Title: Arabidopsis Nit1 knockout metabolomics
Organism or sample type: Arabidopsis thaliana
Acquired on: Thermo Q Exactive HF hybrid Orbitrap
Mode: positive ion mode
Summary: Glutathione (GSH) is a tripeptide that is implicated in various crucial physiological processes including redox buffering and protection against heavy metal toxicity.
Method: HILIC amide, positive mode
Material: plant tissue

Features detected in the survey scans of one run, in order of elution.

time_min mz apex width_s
7.51 490.0278 6.1e6 3
7.51 219.1342 6.0e6 2
7.51 240.1267 5.4e6 2
7.51 142.0687 4.7e6 2
7.51 158.0813 4.7e6 2
7.51 410.0709 3.1e6 2
7.51 245.1498 2.7e6 2
7.51 98.0601 2.3e6 1
7.51 515.2240 2.3e6 2
7.51 497.1298 2.1e6 2
7.51 196.0641 1.9e6 3
7.51 204.0869 1.9e6 3
7.51 97.0887 1.6e6 2
7.51 474.0537 1.6e6 3
7.51 96.0809 1.6e6 2
7.51 176.0919 1.6e6 2
7.51 339.0934 1.5e6 2
7.51 394.0967 1.4e6 2
7.51 149.0632 1.3e6 4
7.51 314.1812 1.1e6 3
7.51 560.2818 1.1e6 2
7.52 398.2289 4.1e6 2
7.52 378.1399 2.6e6 2
7.52 315.1342 2.5e6 2
7.52 148.0967 2.0e6 6
7.52 192.0512 1.6e6 3
7.52 335.1604 1.2e6 2
7.52 178.0534 1.1e6 2
7.53 375.1530 4.3e6 3
7.53 484.2769 1.3e6 2
7.53 242.1582 5.1e6 11
7.53 399.0692 4.4e6 2
7.53 553.1800 3.6e6 4
7.53 537.2060 1.8e6 5
7.53 102.0551 1.3e6 3
7.53 213.1237 1.2e6 5
7.54 160.0792 8.6e6 6
7.54 307.0793 8.2e6 2
7.54 133.1166 6.2e6 2
7.54 100.0758 5.4e6 6
7.54 299.0556 4.1e6 2
7.54 249.0373 2.8e6 2
7.54 203.2232 2.0e6 2
7.54 146.1652 1.6e6 2
7.54 133.1103 1.2e6 2
7.55 182.0814 7.9e6 2
7.55 291.1053 5.9e6 4
7.55 217.0507 3.0e6 2
7.55 220.0641 1.8e6 3
7.55 383.0953 1.8e6 2
7.55 184.0582 1.3e6 2
7.55 324.0946 1.2e6 2
7.55 321.0375 1.1e6 2
7.55 250.0148 8.6e6 1
7.55 119.0897 6.8e6 3
7.55 329.1379 5.5e6 2
7.55 70.0653 3.5e6 1
7.55 236.1316 2.8e6 3
7.55 317.0846 1.7e6 2
7.55 312.1291 1.5e6 3
7.55 258.1138 1.3e6 3
7.57 319.1002 4.4e6 7
7.57 64.0160 4.1e6 1
7.57 497.9939 3.0e6 4
7.57 154.0951 2.0e6 1
7.57 162.0502 9.4e6 2
7.57 274.0899 4.3e6 3
7.58 160.0346 9.1e6 2
7.58 226.9516 7.6e6 2
7.58 362.0705 6.8e6 2
7.58 550.0076 4.6e6 2
7.58 158.9642 2.7e6 2
7.58 324.0101 2.3e6 2
7.58 348.0549 1.2e6 2
7.58 391.9977 1.2e6 2
7.58 617.9946 1.2e6 2
7.58 195.0242 2.3e6 3
7.58 184.0405 1.7e6 3
7.58 242.9854 1.5e6 3
7.58 200.0178 1.1e6 4
7.58 174.0139 1.1e6 3
7.59 225.0347 1.4e6 4
7.60 187.1134 9.8e6 3
7.60 70.0652 9.1e6 3
7.60 221.0034 5.9e6 4
7.60 138.0527 5.0e6 2
7.60 177.1561 5.0e6 2
7.60 468.0043 3.8e6 5
7.60 100.0757 5.1e6 2
7.60 178.9928 3.4e6 5
7.60 168.0455 2.3e6 6
7.60 446.0222 2.1e6 6
7.60 205.0684 1.9e6 5
7.60 182.0788 1.7e6 2
7.60 218.0282 1.7e6 6
7.60 382.0761 1.7e6 5
7.60 366.0655 1.6e6 6
7.61 154.1679 2.8e6 4
7.62 213.0371 5.0e6 4
7.62 236.0718 3.9e6 4
7.62 114.0374 3.3e6 6
7.62 192.0302 2.3e6 5
7.62 693.0718 2.3e6 4
7.62 164.0199 1.1e6 5
7.62 116.0656 2.8e6 3
7.63 182.0305 3.7e6 6
7.63 128.0529 1.6e6 5
7.63 130.0322 2.3e6 5
7.63 553.1194 1.7e6 4
7.63 575.1010 1.5e6 3
7.63 424.0401 1.3e6 6
7.64 445.0925 9.6e6 3
7.64 491.1640 8.7e6 2
7.64 347.1316 7.9e6 4
7.64 243.0478 7.7e6 3
7.64 344.0836 6.2e6 5
7.64 210.0375 5.2e6 3
7.64 211.0691 5.1e6 4
7.64 276.0032 5.0e6 5
7.64 286.1401 4.6e6 4
7.64 170.0483 4.5e6 5
7.64 148.0594 3.9e6 44
7.64 275.0674 3.9e6 2
7.64 294.1071 3.4e6 3
7.64 87.0442 3.2e6 5
7.64 342.1762 3.2e6 6
7.64 257.0633 3.2e6 3
7.64 423.1106 3.0e6 3
7.64 240.0504 2.8e6 4
7.64 319.1293 2.7e6 3
7.64 240.0844 2.7e6 4
7.64 342.1045 2.6e6 2
7.64 381.0844 2.6e6 6
7.64 86.0601 2.4e6 5
7.64 333.1086 2.2e6 4
7.64 409.1700 2.2e6 3
7.64 488.1412 1.7e6 3
7.64 87.0264 1.7e6 5
7.64 189.0871 1.6e6 4
7.64 297.1061 1.6e6 3
7.64 332.1340 1.4e6 3
7.64 325.0776 1.4e6 2
7.64 302.0654 1.3e6 2
7.64 558.1829 1.3e6 3
7.64 329.0416 1.2e6 2
7.64 311.1276 1.2e6 6
7.65 250.0148 9.3e6 4
7.65 315.1223 4.9e6 3
7.65 118.0321 3.0e6 5
7.65 130.0864 2.4e6 5
7.65 272.1256 2.1e6 4
7.65 158.0925 2.0e6 3
7.65 441.0680 1.7e6 5
7.65 190.0711 1.6e6 5
7.65 454.0993 1.4e6 2
7.65 298.1152 1.4e6 3
7.65 148.0427 1.4e6 6
7.65 306.1487 1.3e6 3
7.65 347.0954 1.3e6 3
7.65 324.0945 1.1e6 3
7.65 130.0501 3.7e6 4
7.65 137.0810 2.5e6 4
7.65 238.0921 1.6e6 2
7.65 188.0555 1.6e6 4
7.65 280.0850 1.1e6 3
7.66 198.0974 7.0e6 4
7.66 414.1045 3.6e6 4
7.66 180.0868 3.1e6 5
7.66 257.1168 2.5e6 4
7.66 225.0759 2.4e6 3
7.66 346.0962 2.4e6 3
7.66 368.0775 1.1e6 2
7.67 101.0599 3.4e6 4
7.67 349.1108 1.1e6 3
7.67 229.0322 4.0e6 2
7.67 175.1405 3.0e6 2
7.67 444.1150 3.0e6 3
7.67 299.1341 2.9e6 4
7.67 80.2772 2.3e6 3
7.67 80.2787 1.3e6 3
7.67 189.1236 1.2e6 4
7.68 154.1557 4.0e6 2
7.68 66.1157 2.6e6 2
7.68 263.0741 2.4e6 2
7.68 68.1299 1.7e6 2
7.68 317.1640 1.5e6 4
7.68 177.1235 1.1e6 3
7.69 512.2069 6.2e6 3
7.69 218.1026 5.5e6 4
7.69 259.1405 2.7e6 4
7.69 205.1186 2.1e6 3
7.69 136.0971 1.1e6 2
7.69 287.1353 1.1e6 2
7.69 187.0369 3.4e6 2
7.69 119.0897 2.3e6 3
7.69 113.0000 1.5e6 3
7.69 344.1922 1.5e6 3
7.70 191.1029 3.1e6 3
7.70 161.0382 2.1e6 2
7.70 690.2249 1.1e6 2
7.70 124.0395 8.5e6 2
7.70 272.1343 7.2e6 2
7.70 507.1383 6.8e6 2
7.70 255.1078 4.6e6 2
7.70 302.1351 4.5e6 3
7.70 300.1657 4.1e6 3
7.70 74.0965 4.1e6 18
7.70 430.1747 3.9e6 2
7.70 285.1084 2.1e6 2
7.70 190.1076 2.0e6 3
7.70 335.1606 1.9e6 2
7.70 137.0632 1.9e6 2
7.70 143.0817 1.8e6 3
7.70 285.0401 1.7e6 3
7.70 97.0286 1.6e6 3
7.70 315.0990 1.5e6 2
7.70 164.0556 1.5e6 2
7.70 132.1021 1.3e6 6
7.70 434.1121 1.2e6 2
7.70 159.0766 1.1e6 6
7.70 514.2402 1.1e6 2
7.71 261.1160 7.5e6 1
7.71 294.1551 7.1e6 3
7.71 305.1422 7.0e6 2
7.71 391.1246 4.2e6 1
7.71 210.0975 3.3e6 3
7.71 475.1906 2.7e6 2
7.71 157.0497 1.8e6 3
7.71 352.2236 1.8e6 2
7.71 331.0729 1.1e6 2
7.71 102.0551 1.1e6 16
7.72 217.0897 9.0e6 2
7.72 175.1080 4.8e6 2
7.72 228.1710 3.5e6 2
7.72 399.1880 2.5e6 2
7.72 193.0710 2.3e6 3
7.72 174.0876 1.9e6 9
7.72 518.1910 1.4e6 2
7.72 317.1425 1.3e6 1
7.72 388.1818 1.3e6 3
7.72 329.0417 1.3e6 5
7.72 351.1557 1.3e6 2
7.72 176.1284 1.2e6 7
7.72 345.0158 1.2e6 5
7.72 178.1076 1.1e6 8
7.72 333.1160 6.4e6 3
7.72 349.0902 4.2e6 4
7.72 135.0846 3.7e6 4
7.72 213.1237 2.8e6 7
7.72 219.1342 2.5e6 3
7.72 128.0707 1.2e6 14
7.72 349.1103 1.1e6 4
7.73 100.0758 7.3e6 10
7.73 146.0812 5.7e6 3
7.73 328.1606 4.4e6 4
7.74 286.0328 6.0e6 2
7.74 270.0588 3.7e6 2
7.74 144.0658 2.2e6 3
7.74 293.1347 1.3e6 2
7.74 381.1509 1.2e6 2
7.74 248.0769 1.2e6 2
7.74 194.1026 3.8e6 5
7.74 242.1027 2.3e6 2
7.74 141.0660 2.3e6 2
7.74 115.0868 1.3e6 3
7.75 505.2275 4.7e6 2
7.75 205.0823 3.5e6 2
7.75 521.2016 2.6e6 2
7.75 483.2456 2.0e6 2
7.75 262.0384 1.3e6 2
7.75 188.0920 1.2e6 3
7.75 338.1561 1.1e6 2
7.76 98.0602 7.5e6 3
7.76 444.2235 2.4e6 2
7.76 243.0381 2.3e6 2
7.76 227.0642 2.2e6 2
7.76 337.1399 2.0e6 2
7.77 352.1477 5.8e6 3
7.77 190.1440 3.8e6 7
7.77 363.1667 3.1e6 3
7.77 266.0518 1.3e6 3
7.77 558.2190 1.1e6 3
7.77 103.0391 1.3e6 3
7.77 252.1081 1.1e6 4
7.78 224.0768 7.2e6 3
7.78 240.1710 7.2e6 3
7.78 132.0656 4.2e6 1
7.78 202.0712 1.8e6 3
7.78 365.0864 1.6e6 7
7.78 310.0782 1.1e6 3
7.79 162.1126 3.1e6 3
7.79 114.0551 2.3e6 3
7.79 554.1281 1.4e6 2
7.79 219.0978 1.4e6 2
7.79 240.0272 1.3e6 4
7.79 257.0538 1.2e6 2
7.80 231.1706 4.3e6 2
7.80 81.0448 2.4e6 3
7.80 118.0652 1.8e6 16
7.80 132.0656 8.4e6 3
7.80 176.0556 3.2e6 3
7.80 150.0763 3.1e6 4
7.80 214.0116 2.6e6 2
7.80 460.1928 2.2e6 3
7.80 198.0376 1.6e6 2
7.80 296.0769 1.1e6 2
7.81 294.1010 4.2e6 2
7.81 143.0817 1.8e6 2
7.81 252.0903 1.6e6 3
7.81 163.0901 1.4e6 21
7.81 191.1215 1.4e6 17
7.81 287.0378 1.1e6 2
7.82 445.1570 5.6e6 2
7.82 337.0899 5.6e6 5
7.82 187.1079 3.7e6 3
7.82 327.0050 1.4e6 3
7.82 689.2414 1.2e6 2
7.83 129.0659 2.7e6 3
7.83 344.1920 2.0e6 3
7.83 352.2235 2.0e6 5
7.83 207.0801 1.9e6 3
7.83 149.0922 1.7e6 3
7.83 194.1542 1.4e6 49
7.83 295.1404 9.4e6 4
7.83 100.0758 7.2e6 4
7.83 137.0810 2.8e6 5
7.83 261.1084 2.6e6 5
7.83 428.1768 2.0e6 3
7.83 243.1819 1.9e6 3
7.83 101.0599 1.8e6 5
7.83 323.1639 1.7e6 3
7.83 67.5228 1.6e6 3
7.83 299.1340 1.4e6 4
7.83 330.1398 1.1e6 7
7.84 158.0272 5.4e6 7
7.84 216.0857 5.2e6 22
7.84 235.1114 2.8e6 3
7.85 86.0601 3.1e6 2
7.86 64.0190 2.5e6 3
7.86 64.0201 1.6e6 2
7.86 279.1013 1.3e6 3
7.86 133.0496 1.1e6 2
7.86 360.1327 1.1e6 9
7.87 116.0707 8.9e6 10
7.87 321.1160 7.2e6 5
7.87 169.0973 5.3e6 6
7.87 516.2306 3.4e6 3
7.87 175.1080 1.7e6 4
7.87 418.1349 1.4e6 6
7.87 263.1241 1.3e6 5
7.87 554.1866 1.2e6 3
7.87 222.1161 8.4e6 3
7.87 245.1499 5.3e6 3
7.87 247.0928 2.3e6 2
7.87 259.1405 2.1e6 9
7.87 285.0488 1.8e6 2
7.87 269.0748 1.3e6 2
7.87 365.0856 1.2e6 2
7.88 464.2874 4.0e6 3
7.88 120.0657 2.5e6 3
7.88 129.0547 1.9e6 6
7.88 203.0553 1.1e6 5
7.88 87.0442 1.1e6 6
7.89 193.0710 4.6e6 6
7.89 355.1140 2.5e6 3
7.89 228.1080 2.2e6 6
7.89 141.0005 1.9e6 39
7.89 302.1714 1.8e6 3
7.89 300.1082 1.4e6 4
7.89 150.0763 3.2e6 3
7.89 219.1342 3.1e6 5
7.89 276.1743 1.8e6 3
7.90 249.0374 7.3e6 4
7.90 289.0492 6.4e6 4
7.90 148.0969 4.2e6 5
7.90 345.0158 4.1e6 4
7.90 200.1032 3.9e6 3
7.90 292.2022 3.7e6 4
7.90 241.0743 3.5e6 6
7.90 247.1291 3.4e6 2
7.90 329.0417 2.6e6 3
7.90 348.1407 1.9e6 3
7.90 259.0217 1.8e6 4
7.90 362.0864 1.6e6 3
7.90 61.0401 1.5e6 3
7.90 260.1609 1.2e6 2
7.90 199.1079 1.1e6 14
7.91 204.0869 7.2e6 2
7.91 529.2222 2.9e6 3
7.91 425.1772 1.4e6 3
7.91 460.1943 1.2e6 2
7.92 100.0758 7.4e6 2
7.92 261.1448 2.2e6 3
7.92 234.1162 1.2e6 4
7.92 199.1888 1.2e6 51
7.92 166.0534 2.6e6 3
7.92 149.0269 1.3e6 3
7.93 180.0691 7.2e6 3
7.93 248.1131 6.3e6 2
7.93 129.0370 2.1e6 50
